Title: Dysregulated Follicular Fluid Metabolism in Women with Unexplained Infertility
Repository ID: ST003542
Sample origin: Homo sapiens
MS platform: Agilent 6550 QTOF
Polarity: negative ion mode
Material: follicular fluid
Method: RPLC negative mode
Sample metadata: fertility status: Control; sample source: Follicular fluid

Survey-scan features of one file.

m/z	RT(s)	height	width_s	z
159.854	238	6.6e2	30	-
110.904	238	6.6e2	25	-
148.946	238	5.8e2	25	-
360.993	238	5.7e2	14	-
244.999	238	5.6e2	7	-
164.993	238	4.3e2	13	-
364.999	238	3.8e2	9	-
198.948	239	2.4e3	100	-
236.990	239	7.4e2	13	-
261.807	239	6.3e2	41	-
254.935	239	6.3e2	68	-
334.988	239	5.8e2	10	-
274.987	239	5.1e2	17	-
282.996	239	4.5e2	9	-
196.997	239	3.9e2	7	-
481.005	239	3.5e2	17	-
218.985	240	9.0e2	7	-
136.860	240	6.6e2	53	-
102.953	240	4.3e2	25	-
196.805	242	2.9e3	230	-
208.898	242	8.5e2	87	-
212.993	242	8.1e2	21	-
276.985	242	7.5e2	25	-
182.947	242	7.2e2	24	-
198.995	242	5.7e2	31	-
210.944	242	5.1e2	9	-
267.839	242	4.9e2	8	-
200.992	242	4.8e2	34	-
189.864	242	3.5e2	14	-
130.922	242	2.9e2	9	-
180.836	242	2.7e2	12	-
230.983	244	1.2e3	34	-
158.916	244	6.6e2	164	-
370.991	244	6.4e2	15	-
178.982	244	6.3e2	20	-
262.986	244	5.9e2	17	-
314.910	244	5.5e2	21	-
366.995	244	4.1e2	20	-
214.921	244	4.0e2	12	-
258.915	247	1.2e3	57	-
